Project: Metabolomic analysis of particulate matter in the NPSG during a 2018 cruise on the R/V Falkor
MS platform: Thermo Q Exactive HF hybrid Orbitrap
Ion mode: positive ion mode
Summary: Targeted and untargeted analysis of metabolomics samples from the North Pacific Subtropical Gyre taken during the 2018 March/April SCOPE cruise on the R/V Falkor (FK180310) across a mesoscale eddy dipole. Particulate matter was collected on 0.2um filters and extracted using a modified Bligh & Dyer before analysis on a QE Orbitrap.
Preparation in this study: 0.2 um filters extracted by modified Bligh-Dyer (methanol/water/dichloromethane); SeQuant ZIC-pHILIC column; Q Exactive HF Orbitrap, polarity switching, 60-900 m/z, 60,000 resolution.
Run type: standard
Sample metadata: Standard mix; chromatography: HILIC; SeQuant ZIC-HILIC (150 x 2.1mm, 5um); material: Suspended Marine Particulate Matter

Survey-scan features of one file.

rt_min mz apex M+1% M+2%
0.06 239.095 6.8e4 - -
0.06 163.075 6.5e4 - -
0.09 100.040 2.3e5 - -
0.10 129.030 3.6e5 - -
0.10 60.045 3.6e5 - -
0.10 414.850 3.5e5 - -
0.10 102.092 3.5e5 - -
0.10 169.980 3.3e5 - -
0.10 94.546 3.3e5 - -
0.10 136.950 3.1e5 - -
0.10 232.119 3.0e5 - -
0.10 90.092 3.0e5 - -
0.10 237.146 2.9e5 - -
0.10 802.783 2.8e5 - -
0.10 164.921 2.8e5 - -
0.10 98.060 2.3e5 - -
0.10 97.040 2.2e5 - -
0.10 127.050 1.9e5 - -
0.10 334.865 1.8e5 - -
0.12 527.887 3.6e5 - -
0.12 319.904 3.6e5 - -
0.12 320.904 3.2e5 - -
0.12 382.879 2.9e5 - -
0.12 398.885 2.9e5 - -
0.12 381.904 2.3e5 - -
0.12 102.055 1.7e5 - -
0.12 227.327 1.4e5 - -
0.12 114.055 9.4e4 - -
0.13 329.157 1.7e5 - -
0.13 138.055 1.6e5 - -
0.13 144.928 1.5e5 - -
0.13 128.107 1.1e5 - -
0.13 96.045 1.1e5 - -
0.15 271.115 1.7e5 - -
0.15 267.121 1.5e5 - -
0.15 327.141 1.4e5 - -
0.15 341.157 1.2e5 - -
0.15 313.164 9.1e4 - -
0.16 123.100 3.4e5 - -
0.16 234.077 1.9e5 - -
0.16 269.138 1.6e5 - -
0.16 96.958 1.0e5 - -
0.16 297.131 9.6e4 - -
0.16 313.996 9.1e4 - -
0.18 294.952 2.4e5 - -
0.18 334.944 1.0e5 - -
0.18 119.069 8.5e4 - -
0.18 318.227 6.5e4 - -
0.23 116.107 2.9e5 - -
0.23 108.081 8.2e4 - -
0.23 157.170 6.3e4 - -
0.23 214.144 4.8e4 - -
0.23 163.033 4.6e4 - -
0.24 142.123 4.4e4 - -
0.24 137.071 4.2e4 - -
0.26 198.149 5.0e4 - -
0.26 154.123 4.5e4 - -
0.29 341.103 1.9e5 - -
0.29 309.041 7.5e4 - -
0.29 73.065 7.2e4 - -
0.29 404.264 6.8e4 - -
0.29 122.105 5.3e4 - -
0.29 228.159 5.0e4 - -
0.29 366.249 5.0e4 - -
0.29 331.175 4.8e4 - -
0.29 392.264 4.7e4 - -
0.29 286.165 4.6e4 - -
0.29 284.197 4.6e4 - -
0.29 281.138 4.6e4 - -
0.29 125.090 4.5e4 - -
0.30 276.181 1.5e5 - -
0.30 346.222 1.1e5 - -
0.30 218.102 5.4e4 - -
0.30 295.190 4.7e4 - -
0.30 221.153 4.6e4 - -
0.30 199.169 4.4e4 - -
0.32 157.122 5.3e4 - -
0.32 110.105 4.6e4 - -
0.32 244.118 4.2e4 - -
0.34 318.155 4.4e4 - -
0.35 530.815 5.0e4 - -
0.35 147.080 4.9e4 - -
0.37 161.132 4.7e4 - -
0.38 348.238 7.0e4 - -
0.38 103.087 6.4e4 - -
0.40 273.170 4.9e4 - -
0.41 93.041 7.0e4 - -
0.41 115.123 4.6e4 - -
0.43 266.223 9.1e4 - -
0.43 304.212 7.6e4 - -
0.43 299.185 5.3e4 - -
0.43 85.029 4.7e4 - -
0.43 237.112 4.3e4 - -
0.45 222.149 6.7e4 - -
0.45 164.107 6.4e4 - -
0.46 101.079 4.3e4 - -
0.48 396.223 4.9e4 - -
0.48 434.238 4.6e4 - -
0.49 249.185 4.8e4 - -
0.49 114.559 4.8e4 - -
0.49 106.065 4.7e4 - -
0.49 142.123 4.6e4 - -
0.49 309.169 4.2e4 - -
0.49 189.113 4.1e4 - -
0.49 235.132 4.1e4 - -
0.51 406.243 8.7e4 - -
0.51 390.212 6.1e4 - -
0.51 221.117 5.7e4 - -
0.51 244.191 5.4e4 - -
0.53 278.211 6.8e4 - -
0.53 331.175 6.2e4 - -
0.53 360.238 5.9e4 - -
0.53 227.091 5.2e4 - -
0.53 271.190 4.6e4 - -
0.53 434.275 4.0e4 - -
0.54 408.259 7.9e4 - -
0.54 292.212 5.9e4 - -
0.54 224.128 5.3e4 - -
0.54 260.186 5.3e4 - -
0.54 324.077 5.0e4 - -
0.54 117.102 4.5e4 - -
0.56 422.275 5.2e4 - -
0.57 306.191 2.4e5 - -
0.57 357.098 1.9e5 - -
0.57 274.201 6.8e4 - -
0.57 390.248 6.6e4 - -
0.57 378.249 6.4e4 - -
0.57 153.102 5.8e4 - -
0.57 126.078 5.1e4 - -
0.57 376.196 4.6e4 - -
0.57 114.066 4.5e4 - -
0.57 354.212 4.5e4 - -
0.57 97.102 4.4e4 - -
0.57 243.159 4.4e4 - -
0.57 183.161 4.3e4 - -
0.57 265.143 4.2e4 - -
0.57 295.153 4.1e4 - -
0.59 228.159 5.8e4 - -
0.59 103.087 5.4e4 - -
0.59 335.189 5.4e4 - -
0.60 350.217 1.7e5 - -
0.60 172.133 5.9e4 - -
0.60 161.132 5.4e4 - -
0.60 89.108 4.6e4 - -
0.62 325.201 6.0e4 - -
0.62 448.254 5.4e4 - -
0.62 184.097 4.0e4 - -
0.65 205.122 4.0e4 - -
0.68 150.103 3.8e4 - -
0.70 85.029 4.1e4 - -
0.70 354.212 4.0e4 - -
0.71 315.300 5.9e4 - -
0.71 295.190 5.2e4 - -
0.71 329.196 4.8e4 - -
0.71 284.197 4.8e4 - -
0.73 369.189 4.6e4 - -
0.74 142.086 5.5e4 - -
0.74 157.122 5.0e4 - -
0.74 125.090 4.7e4 - -
0.74 138.103 4.5e4 - -
0.76 186.160 4.6e4 - -
0.77 272.149 5.7e4 - -
0.77 234.185 5.3e4 - -
0.77 366.249 4.8e4 - -
0.77 96.056 4.3e4 - -
0.79 299.185 4.8e4 - -
0.79 404.227 4.8e4 - -
0.79 126.078 4.7e4 - -
0.79 315.143 4.2e4 - -
0.80 226.144 4.3e4 - -
0.83 290.269 5.3e4 - -
0.83 289.164 4.9e4 - -
0.85 367.094 6.5e4 - -
0.85 150.027 4.4e4 - -
0.85 199.169 4.0e4 - -
0.86 294.154 6.1e4 - -
0.86 202.108 6.0e4 - -
0.86 244.118 4.7e4 - -
0.86 163.033 4.3e4 - -
0.86 102.067 4.1e4 - -
0.88 187.144 5.7e4 - -
0.88 106.065 5.4e4 - -
0.88 335.189 4.8e4 - -
0.88 105.066 4.2e4 - -
0.88 214.108 4.2e4 - -
0.91 122.105 5.7e4 - -
0.91 281.138 5.2e4 - -
0.91 292.212 5.0e4 - -
0.93 259.117 6.5e4 - -
0.94 346.186 5.7e4 - -
0.94 142.123 5.4e4 - -
0.94 71.050 4.9e4 - -
0.94 271.190 4.3e4 - -
0.94 281.174 3.9e4 - -
0.96 313.045 7.5e4 - -
0.96 330.190 5.6e4 - -
0.96 110.105 4.8e4 - -
0.96 101.079 4.7e4 - -
0.96 221.153 4.4e4 - -
0.96 183.160 4.1e4 - -
0.97 137.132 5.9e4 - -
0.97 126.091 5.7e4 - -
0.97 198.149 5.1e4 - -
0.97 228.232 4.9e4 - -
0.97 138.055 4.1e4 - -
0.97 381.230 4.0e4 - -
0.99 434.275 4.3e4 - -
1.03 193.141 5.7e4 - -
1.03 329.195 5.2e4 - -
1.03 325.164 4.8e4 - -
1.05 318.155 5.3e4 - -
1.05 253.105 4.5e4 - -
1.06 240.142 7.6e4 - -
1.06 105.045 4.5e4 - -
1.08 161.132 5.3e4 - -
1.08 187.945 4.8e4 - -
1.08 324.077 4.5e4 - -
1.08 125.090 4.1e4 - -
1.08 376.196 4.0e4 - -
1.09 172.116 6.1e4 - -
1.09 228.232 5.2e4 - -
1.09 153.102 4.9e4 - -
1.14 103.087 5.6e4 - -
1.14 315.300 5.3e4 - -
1.14 128.107 4.5e4 - -
1.14 85.029 4.4e4 - -
1.16 422.238 5.9e4 - -
1.16 348.238 5.0e4 - -
1.16 220.154 5.0e4 - -
1.17 215.164 1.5e5 - -
1.17 147.984 4.1e4 - -
1.20 214.144 5.3e4 - -
1.20 354.212 4.5e4 - -
1.20 448.254 4.4e4 - -
1.22 189.113 4.7e4 - -
1.22 193.086 4.1e4 - -
1.22 240.123 4.1e4 - -
1.23 114.066 4.8e4 - -
1.25 337.205 5.0e4 - -
1.25 105.954 4.1e4 - -
1.26 110.068 5.4e4 - -
1.26 148.087 5.2e4 - -
1.28 163.133 5.3e4 - -
1.31 284.927 6.7e4 - -
1.31 404.228 4.4e4 - -
1.33 241.003 8.4e4 - -
1.33 228.131 7.6e4 - -
1.33 450.270 5.6e4 - -
1.33 126.077 4.7e4 - -
1.33 71.050 4.5e4 - -
1.33 340.197 4.2e4 - -
1.33 330.190 4.1e4 - -
1.33 97.102 3.8e4 - -
1.34 100.040 5.2e4 - -
1.34 125.090 4.4e4 - -
1.36 232.191 6.0e4 - -
1.36 244.935 5.9e4 - -
1.36 160.097 5.4e4 - -
1.36 309.041 4.8e4 - -
1.36 228.159 4.5e4 - -
1.36 367.094 4.1e4 - -
1.36 434.275 4.1e4 - -
1.36 424.254 4.1e4 - -
1.37 337.205 5.9e4 - -
1.37 434.239 5.0e4 - -
1.37 325.164 4.8e4 - -
1.37 218.103 4.8e4 - -
1.37 369.189 3.8e4 - -
1.39 196.097 6.7e4 - -
1.39 188.942 5.6e4 - -
1.39 286.165 5.0e4 - -
1.39 376.196 5.0e4 - -
1.39 253.105 4.4e4 - -
1.39 105.074 4.0e4 - -
1.40 332.170 6.0e4 - -
1.40 289.164 5.6e4 - -
1.40 315.143 3.9e4 - -
1.42 285.030 1.3e5 - -
1.42 154.123 5.4e4 - -
1.42 138.100 5.3e4 - -
1.42 138.103 4.6e4 - -
1.42 220.154 4.1e4 - -
1.44 223.977 3.1e5 - -
1.44 334.186 2.9e5 17 -
1.44 310.186 5.8e4 - -
1.44 216.123 5.7e4 - -
1.44 226.107 5.5e4 - -
1.44 235.132 5.2e4 - -
1.45 277.199 6.8e4 - -
1.45 114.559 6.0e4 - -
1.45 183.113 5.9e4 - -
1.45 396.223 5.5e4 - -
1.45 140.079 4.3e4 - -
1.45 344.206 4.2e4 - -
1.47 227.091 4.3e4 - -
1.50 96.045 4.8e4 - -
1.51 540.374 2.4e5 34 -
1.51 244.191 8.1e4 - -
1.51 212.074 6.4e4 - -
1.51 234.185 6.3e4 - -
1.53 548.253 1.1e5 - -
1.53 410.239 6.3e4 - -
1.53 505.239 5.5e4 - -
1.56 310.276 1.0e5 - -
1.56 466.176 1.0e5 - -
1.57 310.310 1.4e5 - -
1.57 326.271 1.3e5 - -
1.57 311.282 1.2e5 - -
1.57 279.158 7.9e4 - -
1.57 370.295 6.7e4 - -
1.59 205.144 3.6e5 - -
1.59 259.123 3.0e5 18 -
1.59 349.274 2.8e5 27 -
1.59 547.249 2.6e5 - -
1.59 306.248 1.7e5 - -
1.59 301.216 1.5e5 - -
1.59 306.154 1.4e5 - -
1.59 362.314 1.2e5 - -
1.59 322.243 1.2e5 - -
1.59 330.264 1.2e5 - -
1.59 463.249 1.2e5 - -
1.59 327.277 1.2e5 - -
1.59 269.211 1.0e5 - -
1.59 309.267 9.7e4 - -
1.59 308.260 9.0e4 - -
1.59 297.169 7.6e4 - -
1.59 318.155 7.1e4 - -
1.59 295.227 7.1e4 - -
1.59 165.071 6.6e4 - -
1.59 378.264 6.3e4 - -
1.59 243.159 6.2e4 - -
1.59 318.227 6.2e4 - -
1.59 438.270 6.2e4 - -
1.59 84.064 6.1e4 - -
1.59 184.105 5.9e4 - -
1.60 131.070 3.1e5 - -
1.60 316.321 3.0e5 22 -
1.60 123.117 2.6e5 - -
1.60 377.303 2.2e5 - -
1.60 222.170 1.8e5 - -
1.60 239.128 1.7e5 - -
1.60 301.134 1.3e5 - -
1.60 273.185 1.2e5 - -
1.60 291.180 1.0e5 - -
1.60 435.218 1.0e5 - -
1.60 231.123 1.0e5 - -
1.60 432.238 1.0e5 - -
1.60 325.262 7.7e4 - -
1.60 293.211 7.3e4 - -
1.60 249.185 6.6e4 - -
1.60 343.227 6.2e4 - -
1.60 161.132 6.2e4 - -
1.60 243.207 6.0e4 - -
1.62 444.171 3.4e5 29 -
1.62 85.065 2.4e5 - -
1.62 99.081 1.9e5 - -
1.62 177.055 1.8e5 - -
1.62 376.181 1.7e5 - -
1.62 191.118 1.3e5 - -
1.62 269.175 9.2e4 - -
1.62 383.264 9.0e4 - -
1.62 367.284 8.7e4 - -
1.62 202.086 7.6e4 - -
1.62 175.112 7.5e4 - -
1.62 83.015 6.8e4 - -
1.62 275.149 6.8e4 - -
1.62 299.185 6.5e4 - -
1.62 317.159 5.7e4 - -
1.62 221.153 5.7e4 - -
1.62 237.112 5.5e4 - -
1.63 248.149 3.6e5 - -
1.63 396.259 3.1e5 - -
1.63 316.212 2.6e5 - -
1.63 321.243 2.3e5 - -
1.63 324.255 1.5e5 - -
1.63 71.050 1.3e5 - -
1.63 404.176 1.3e5 - -
1.63 406.340 1.1e5 - -
1.63 333.123 1.0e5 - -
1.63 323.249 1.0e5 - -
1.63 380.264 9.8e4 - -
1.63 264.180 9.8e4 - -
1.63 319.145 9.7e4 - -
1.63 253.180 8.4e4 - -
1.63 354.051 8.0e4 - -
1.63 365.268 7.3e4 - -
1.63 167.143 7.0e4 - -
1.63 275.200 6.9e4 - -
1.63 178.123 6.9e4 - -
1.63 289.216 6.8e4 - -
1.63 251.200 6.3e4 - -
1.65 181.122 2.9e5 - -
1.65 335.206 2.8e5 - -
1.65 158.154 1.9e5 - -
1.65 295.190 1.2e5 - -
1.65 177.091 1.2e5 - -
1.65 147.117 9.1e4 - -
1.65 206.102 8.2e4 - -
1.65 98.985 7.8e4 - -
1.65 159.117 6.8e4 - -
